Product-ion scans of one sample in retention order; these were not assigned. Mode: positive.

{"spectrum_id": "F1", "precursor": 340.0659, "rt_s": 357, "peaks": [[91.054,0.05],[107.048,0.03],[119.049,0.29],[132.021,0.02],[137.058,0.05],[147.043,0.53],[148.045,0.04],[157.038,0.04],[175.038,0.97],[176.042,0.11],[177.056,0.03],[179.070,0.07],[199.041,0.02],[207.064,1.00],[208.067,0.09]]}

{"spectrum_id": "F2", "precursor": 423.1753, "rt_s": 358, "peaks": [[93.070,0.04],[105.069,0.03],[133.064,0.04],[137.041,1.00],[138.045,0.11],[139.037,0.03],[159.081,0.07],[160.023,0.02],[160.111,0.04],[165.036,0.46],[166.038,0.05],[177.090,0.05],[264.050,0.17],[265.053,0.04],[364.103,0.13],[365.102,0.03],[366.101,0.02],[423.177,0.13]]}

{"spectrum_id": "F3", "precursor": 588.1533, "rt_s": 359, "peaks": [[135.079,0.13],[137.042,0.25],[141.017,0.10],[159.080,0.18],[165.035,0.20],[165.073,0.27],[187.075,0.11],[193.067,0.42],[212.019,1.00],[221.062,0.57],[239.071,0.14],[264.050,0.19],[292.080,0.21],[313.109,0.13],[320.076,0.39],[335.220,0.18],[336.219,0.15],[394.112,0.24]]}

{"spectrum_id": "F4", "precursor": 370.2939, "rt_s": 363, "peaks": [[117.033,0.06],[122.032,0.03],[137.059,1.00],[138.062,0.09],[145.027,0.63],[146.034,0.06],[149.057,0.08],[163.040,0.03],[177.054,0.85],[178.056,0.06],[185.060,0.02],[207.066,0.03],[253.085,0.04],[285.108,0.03],[343.079,0.03],[368.056,0.03]]}

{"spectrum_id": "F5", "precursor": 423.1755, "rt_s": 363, "peaks": [[93.070,0.10],[107.049,0.09],[137.042,1.00],[138.044,0.06],[159.078,0.11],[160.107,0.05],[165.036,0.46],[166.039,0.11],[177.054,0.05],[177.090,0.10],[187.071,0.06],[264.050,0.07],[364.104,0.19],[423.178,0.12]]}

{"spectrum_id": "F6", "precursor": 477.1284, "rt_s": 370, "peaks": [[107.048,0.17],[166.030,0.07],[178.030,0.10],[211.072,0.05],[221.082,0.13],[222.088,0.05],[234.091,0.09],[238.087,0.14],[239.095,0.14],[250.085,1.00],[251.092,0.66],[252.095,0.14],[272.075,0.16],[284.074,0.11],[341.138,0.06],[344.128,0.90],[345.133,0.55],[346.134,0.15]]}

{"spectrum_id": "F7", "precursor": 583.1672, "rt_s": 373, "peaks": [[107.049,0.14],[238.085,0.05],[250.086,0.12],[251.092,0.12],[263.093,0.13],[264.097,0.09],[284.072,0.09],[340.134,0.11],[344.127,0.36],[345.134,0.40],[346.141,0.09],[356.126,0.36],[357.134,0.53],[358.139,0.11],[450.169,0.32],[451.175,1.00],[452.179,0.32],[453.182,0.05]]}

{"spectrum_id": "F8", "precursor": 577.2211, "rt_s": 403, "peaks": [[107.049,0.08],[166.033,0.07],[178.033,0.15],[184.068,0.05],[204.011,0.33],[251.096,0.07],[252.098,0.06],[300.105,1.00],[301.107,0.21],[302.106,0.07],[314.279,0.05]]}

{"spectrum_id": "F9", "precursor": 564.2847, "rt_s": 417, "peaks": [[105.033,0.19],[117.069,0.06],[122.058,0.03],[134.096,0.05],[224.106,0.23],[225.110,0.04],[238.122,1.00],[239.124,0.19],[252.101,0.03],[256.132,0.22],[257.135,0.05]]}

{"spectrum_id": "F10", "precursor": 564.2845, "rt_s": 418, "peaks": [[105.033,0.16],[117.070,0.07],[122.059,0.03],[134.096,0.05],[224.106,0.21],[225.110,0.04],[238.122,1.00],[239.125,0.19],[252.101,0.03],[256.132,0.17],[257.133,0.04]]}

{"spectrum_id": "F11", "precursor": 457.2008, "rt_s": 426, "peaks": [[100.021,0.05],[117.070,0.03],[119.085,1.00],[120.089,0.12],[151.057,0.06],[165.980,0.17],[217.157,0.09],[218.163,0.03]]}

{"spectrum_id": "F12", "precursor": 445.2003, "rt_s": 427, "peaks": [[100.021,0.07],[117.069,0.03],[119.085,1.00],[120.088,0.10],[151.057,0.10],[152.061,0.03],[165.981,0.22],[217.156,0.10]]}

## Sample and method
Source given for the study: food metagenome
Instrument: maXis
Preparation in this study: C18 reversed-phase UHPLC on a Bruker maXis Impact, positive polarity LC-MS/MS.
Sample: setting: food; method: maXis Impact C18 RP-UHPLC positive mode; material: dijon mustard
Study: GFOP CMI workshop test data
Repository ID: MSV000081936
